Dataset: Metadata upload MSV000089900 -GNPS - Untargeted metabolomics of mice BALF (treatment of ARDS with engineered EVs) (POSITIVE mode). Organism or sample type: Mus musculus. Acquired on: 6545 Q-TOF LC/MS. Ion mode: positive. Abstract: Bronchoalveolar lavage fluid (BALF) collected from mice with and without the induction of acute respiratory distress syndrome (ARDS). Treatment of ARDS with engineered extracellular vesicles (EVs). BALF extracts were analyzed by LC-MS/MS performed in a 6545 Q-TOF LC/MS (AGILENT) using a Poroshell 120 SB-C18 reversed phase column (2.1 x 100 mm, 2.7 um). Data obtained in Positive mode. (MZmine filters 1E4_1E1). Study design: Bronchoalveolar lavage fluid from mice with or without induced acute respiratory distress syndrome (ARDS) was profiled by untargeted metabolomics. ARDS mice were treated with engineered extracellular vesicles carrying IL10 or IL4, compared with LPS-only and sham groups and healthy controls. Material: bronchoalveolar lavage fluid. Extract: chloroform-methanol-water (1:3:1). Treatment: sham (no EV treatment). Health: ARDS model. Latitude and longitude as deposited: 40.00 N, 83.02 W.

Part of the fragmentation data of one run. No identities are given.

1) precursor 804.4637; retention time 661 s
TOP [>50%]: 804.4580
MID [4-15%]: 802.7875 802.5192 802.1448 802.0222 801.6434 801.5052 801.3636 801.3061 800.1581 794.6401 788.3046 779.0878 697.0643

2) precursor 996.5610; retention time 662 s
TOP [>50%]: 996.5571
MID [4-15%]: 994.1149
LOW [<4%]: 993.7505 992.2787 992.1844 990.3347 987.5633 973.7532 972.7582 968.6488 944.5652 929.7002 916.8237 761.9741

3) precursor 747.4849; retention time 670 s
TOP [>50%]: 747.4835
MID [4-15%]: 745.9761 745.8282 745.6625 745.0456 744.7018 744.6085 744.2760 744.1877 743.5671 742.0504 740.0241 737.2344 701.4808

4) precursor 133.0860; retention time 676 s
TOP [>50%]: 133.0871 101.0074
HIGH [15-50%]: 89.0590 88.9671
MID [4-15%]: 119.0162 105.0720 102.0110 100.9327 80.0543 68.9809
LOW [<4%]: 111.0684 86.9501

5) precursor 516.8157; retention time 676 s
TOP [>50%]: 516.8155
MID [4-15%]: 221.1383 177.1118 133.0865 89.0608
LOW [<4%]: 472.7888 472.2914 331.2014 309.6863 265.1641 243.1509 199.1263 155.0979 146.0979

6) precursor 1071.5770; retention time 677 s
TOP [>50%]: 1071.5784
MID [4-15%]: 1067.6954 1067.3119 1066.9238 1065.0040 1062.8553 971.1479 909.9324 898.1255
LOW [<4%]: 1068.6954 1063.9645 1059.8993 898.2207 120.0060

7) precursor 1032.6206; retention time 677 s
TOP [>50%]: 1032.6179
MID [4-15%]: 1030.9778 1029.4156 1025.3196 1017.8234 1000.2815 994.1559 954.7029 943.9669 934.9009 912.5854
LOW [<4%]: 1030.5094 1027.2899 201.1101

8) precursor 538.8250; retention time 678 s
TOP [>50%]: 538.8284
MID [4-15%]: 133.0854
LOW [<4%]: 265.1645 243.1508 221.1388 199.1242 177.1117 89.0599

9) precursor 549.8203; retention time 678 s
TOP [>50%]: 549.8192
LOW [<4%]: 505.2893 364.2125 298.1660 276.1503 254.1374 232.1296 210.1163 177.1098 144.0777 133.0853 89.0594

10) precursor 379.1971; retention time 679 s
TOP [>50%]: 379.1986
MID [4-15%]: 303.1073 277.0992 240.1087 189.0416 89.0568 67.0149
LOW [<4%]: 364.8505 331.1783 321.1155 196.0845 174.0733 67.0514 56.9622

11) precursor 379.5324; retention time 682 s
TOP [>50%]: 364.8554 321.1188 240.1108 233.0692 217.0902 196.0850 177.1082 89.0607 67.0144
HIGH [15-50%]: 372.1861 349.9432 345.1568 218.0956 73.0251

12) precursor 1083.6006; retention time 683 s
TOP [>50%]: 1083.6046
HIGH [15-50%]: 1081.4333
MID [4-15%]: 1081.8082 1081.6182 1081.5306 1081.2908 1081.0786 1080.7963 1080.3928 1079.5792 1078.3656 1076.5594 997.2678 932.1362

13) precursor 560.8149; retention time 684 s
TOP [>50%]: 177.1112 133.0836 89.0581
HIGH [15-50%]: 547.6458 309.1870 265.1641 243.1490 199.1230 102.0710 71.0482

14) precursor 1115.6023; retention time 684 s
TOP [>50%]: 1115.6008
MID [4-15%]: 1113.2578 1112.7339
LOW [<4%]: 1113.9233 1113.4509 1113.3973 1112.9897 1109.5345 1106.0316 1015.1273 599.7790 392.2258

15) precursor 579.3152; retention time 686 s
TOP [>50%]: 579.3146
LOW [<4%]: 575.3958 573.2349 565.2306 306.1490 90.0600 89.0593

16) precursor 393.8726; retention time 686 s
TOP [>50%]: 393.8751
MID [4-15%]: 379.1996 347.1374 321.1167 306.1486 260.0889 89.0602 73.0263 58.0406
LOW [<4%]: 262.1218 259.0817 233.0699 144.0743 87.0418

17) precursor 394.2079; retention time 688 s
TOP [>50%]: 394.2082
HIGH [15-50%]: 89.0600
MID [4-15%]: 306.1536 284.1331 241.1131 218.0975 183.0873 174.0746
LOW [<4%]: 392.1851 262.1444 249.1174 240.1104 180.0828 67.0127

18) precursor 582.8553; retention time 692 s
TOP [>50%]: 582.8553
MID [4-15%]: 133.0865
LOW [<4%]: 287.1786 265.1628 243.1534 222.1420 221.1388 177.1107 89.0597

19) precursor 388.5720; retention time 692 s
TOP [>50%]: 265.1628 243.1516 221.1384 199.1253 155.0978 89.0592
HIGH [15-50%]: 371.2259 353.2188 294.8464 287.1736 177.1142 133.0851 80.0509 58.0426

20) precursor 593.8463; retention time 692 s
TOP [>50%]: 593.8462
LOW [<4%]: 576.4148 276.1549 254.1422 232.1247 177.1127 133.0853 89.0591

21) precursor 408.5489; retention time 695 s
TOP [>50%]: 394.2076 393.8672 177.1150 133.0855 89.0604
HIGH [15-50%]: 321.1182 227.1060 162.0406 159.0994 145.0158 144.0787 135.0867 122.0659 90.0601

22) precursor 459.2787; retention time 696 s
TOP [>50%]: 133.0852 89.0594
MID [4-15%]: 207.1138 177.1098 169.0824 113.0570 80.0556
LOW [<4%]: 439.2108 149.0971 133.1580 107.0460 89.1087 73.0623

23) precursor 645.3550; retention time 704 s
TOP [>50%]: 645.3545
LOW [<4%]: 643.6189 643.5291 643.4244 637.3541 636.3463 632.4349 630.2180 615.8611 553.6573 535.1357 221.1357 89.0613

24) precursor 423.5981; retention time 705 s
TOP [>50%]: 417.9227
HIGH [15-50%]: 418.2583
MID [4-15%]: 243.1486 221.1400 177.1107
LOW [<4%]: 353.2122 133.0829 89.0599

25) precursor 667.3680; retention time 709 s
TOP [>50%]: 667.3670
LOW [<4%]: 664.8881 663.9790 662.7772 661.0388 659.8661 649.2917 637.3616 625.6789 434.2589 372.2083 210.1094

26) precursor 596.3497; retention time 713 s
TOP [>50%]: 596.3495
MID [4-15%]: 593.7848 593.7318 582.8533 582.3564 549.2580 535.5208
LOW [<4%]: 594.6533 485.7946 399.2288 307.1717 265.1583 255.1510 133.0864

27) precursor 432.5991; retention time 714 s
TOP [>50%]: 243.1521 221.1408
HIGH [15-50%]: 309.1883 287.1778 265.1647 199.1241 177.1124 133.0853
MID [4-15%]: 389.1326 371.2213 190.1173 178.1152 161.1140 89.0572

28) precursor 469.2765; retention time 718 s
TOP [>50%]: 469.2765
LOW [<4%]: 462.9497 439.9265 331.1840 287.1721 254.1428 243.1515 232.1282 228.7981 221.1363 199.1267 177.1118 133.0857 89.0604

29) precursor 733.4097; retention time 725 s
TOP [>50%]: 733.4052
LOW [<4%]: 730.8936 729.2817 725.6108 725.4171 703.4111 682.1120 667.3613 262.1325 231.1200 205.1445 53.0198

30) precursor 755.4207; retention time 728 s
TOP [>50%]: 755.4185
LOW [<4%]: 752.8831 751.6227 747.4442 733.9016 726.7389 725.9177 725.4201 689.1107 241.1189 210.1130 178.1160 123.0406 89.0613

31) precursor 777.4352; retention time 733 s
TOP [>50%]: 777.4318
LOW [<4%]: 775.0283 774.6443 773.5239 772.3882 759.8042 759.5713 747.4283 737.8947 730.7555 221.1376 218.1050 89.0572 87.0448

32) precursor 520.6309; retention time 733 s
TOP [>50%]: 520.6301
LOW [<4%]: 514.2975 513.9806 513.2855 470.9259 441.2401 397.7429 375.2333 367.8729 309.6882 254.1344 177.1126 166.0887 64.0057

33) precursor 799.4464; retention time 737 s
TOP [>50%]: 799.4444
LOW [<4%]: 797.5319 797.2037 791.4547 788.9521 769.4478 725.0162 613.9351 89.0565

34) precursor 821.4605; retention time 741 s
TOP [>50%]: 821.4560
LOW [<4%]: 799.6047 791.9545 749.7596 748.2955 699.0383 371.2202 161.1209 89.0595

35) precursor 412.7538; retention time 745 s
TOP [>50%]: 412.7546
MID [4-15%]: 294.8554 280.1745 279.8406 265.1643 243.1513 221.1391 199.1252 177.1123 146.0946
LOW [<4%]: 324.2020 190.1284 155.0979 133.0864

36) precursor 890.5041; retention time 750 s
TOP [>50%]: 890.5041
LOW [<4%]: 887.7949 887.4930 885.4373 748.2673 669.4855

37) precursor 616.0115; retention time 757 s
TOP [>50%]: 345.8718 331.1917 302.1776 287.1761 276.1450 177.1118 155.0960
HIGH [15-50%]: 602.1133 485.7905 419.7648 245.1340 243.1538 219.1177 87.0443

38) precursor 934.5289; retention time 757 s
TOP [>50%]: 934.5284
LOW [<4%]: 934.0313

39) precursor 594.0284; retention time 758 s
TOP [>50%]: 594.0289
LOW [<4%]: 507.8130 485.2993 441.2675 397.2409 265.1626 243.1493 221.1386 199.1245 177.1119 155.0984 133.0853 102.0665 89.0602

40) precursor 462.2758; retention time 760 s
TOP [>50%]: 462.2753
HIGH [15-50%]: 457.0309
MID [4-15%]: 457.5288 457.2829 345.8727 243.1502 221.1369 199.1241 177.1132 133.0865
LOW [<4%]: 457.7825 375.2218 287.1652 265.1622

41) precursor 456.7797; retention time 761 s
TOP [>50%]: 456.7798
MID [4-15%]: 265.1652 243.1499 221.1388 177.1119 89.0595
LOW [<4%]: 371.2245 367.8862 353.2127 309.1904 199.1256 155.1001 146.0944 133.0877

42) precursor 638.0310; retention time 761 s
TOP [>50%]: 638.0322
LOW [<4%]: 633.4125 631.3159 631.0090 630.6780 627.0334 602.9998 557.2981 254.1404 177.1102 117.0896

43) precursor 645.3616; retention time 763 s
TOP [>50%]: 645.3620
LOW [<4%]: 639.6818 639.5645 639.0325 638.6828 624.9540 243.1205 166.0953 133.0824 102.0671 95.0829

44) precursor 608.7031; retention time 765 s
TOP [>50%]: 608.7025
LOW [<4%]: 573.6826 551.8311 419.2534 353.2197 309.1918 267.1759 265.1641 243.1497 221.1403 199.1240 177.1111 133.0878 89.0600

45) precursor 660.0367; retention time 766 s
TOP [>50%]: 660.0385
LOW [<4%]: 658.4109 658.0829 657.8210 657.6233 657.2137 654.3842 653.0378 648.3489 648.1110 646.3611 587.5025 144.0777 133.0824

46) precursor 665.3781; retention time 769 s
TOP [>50%]: 665.3760
LOW [<4%]: 663.8134 662.9648 662.5661 662.4456 662.2847 646.0482 645.7021 645.3778 636.0162 626.3089 424.2131 254.1406 89.0596

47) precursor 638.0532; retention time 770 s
TOP [>50%]: 638.0535
LOW [<4%]: 635.3782 635.0620 634.9010 610.4416 463.2828 397.7354 309.1896 243.1513 221.1359 177.1116 175.0992 133.0846 89.0598

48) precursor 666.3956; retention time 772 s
TOP [>50%]: 666.3977
MID [4-15%]: 243.1488 177.1097 133.0847 89.0598
LOW [<4%]: 658.1685 655.6768 636.3756 619.4269 573.3486 485.2989 265.1606 254.1368 168.1040

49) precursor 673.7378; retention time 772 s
TOP [>50%]: 673.7368
MID [4-15%]: 133.0846 89.0602
LOW [<4%]: 670.1473 668.4140 668.0400 653.0591 644.6841 644.1553 612.1935 276.1582 265.1719 177.1139 155.0973

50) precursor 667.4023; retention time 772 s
TOP [>50%]: 667.4031
LOW [<4%]: 632.0507 485.7859 485.2838 445.7403 287.1777 243.1539 221.1364 177.1120 175.0970 161.1143 144.0781 133.0870 89.0593

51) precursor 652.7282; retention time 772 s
TOP [>50%]: 652.7286
LOW [<4%]: 643.0353 485.2967 463.2730 353.1853 323.8666 309.1888 265.1629 221.1346 199.1214 124.0781 102.0680 89.0594 73.0660

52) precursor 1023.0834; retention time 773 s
TOP [>50%]: 1023.0836
LOW [<4%]: 333.1824

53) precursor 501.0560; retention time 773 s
TOP [>50%]: 501.0568
MID [4-15%]: 177.1119
LOW [<4%]: 441.2666 323.8660 309.1890 287.1814 243.1494 221.1344 199.1244 155.0988 133.0844 124.0804 117.0929 89.0587

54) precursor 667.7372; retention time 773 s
TOP [>50%]: 667.7369
MID [4-15%]: 133.0846
LOW [<4%]: 665.3077 375.2269 331.2004 309.1857 279.8372 265.1694 243.1489 221.1376 199.1232 177.1105 155.0920 89.0597

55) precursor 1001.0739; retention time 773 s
TOP [>50%]: 1001.0746
LOW [<4%]: 998.3605 978.5959 813.9410 221.1335

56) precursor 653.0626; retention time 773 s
TOP [>50%]: 653.0612
MID [4-15%]: 287.1764 221.1391 177.1107 133.0852
LOW [<4%]: 485.2979 397.2447 265.1648 243.1478 199.1263 155.0961 102.0690 89.0582 59.0485

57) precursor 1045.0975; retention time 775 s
TOP [>50%]: 1045.0958
LOW [<4%]: 1041.8347 980.9058 885.2927

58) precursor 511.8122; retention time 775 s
TOP [>50%]: 511.8105
MID [4-15%]: 265.1663 133.0855
LOW [<4%]: 504.3362 479.0451 441.2681 411.9187 323.8627 279.8396 243.1513 199.1215 177.1118 155.1011 89.0597

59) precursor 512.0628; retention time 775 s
TOP [>50%]: 512.0621
MID [4-15%]: 221.1378 199.1262
LOW [<4%]: 455.9382 441.2634 426.7346 353.2080 315.1877 309.1898 265.1660 243.1522 177.1170 133.0861 124.0767

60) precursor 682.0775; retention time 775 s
TOP [>50%]: 682.0761
LOW [<4%]: 678.0460 676.4006 669.3287 507.3101 485.7966 470.9224 459.2763 419.2493 243.1522 221.1352 177.1137 166.0879 133.0845
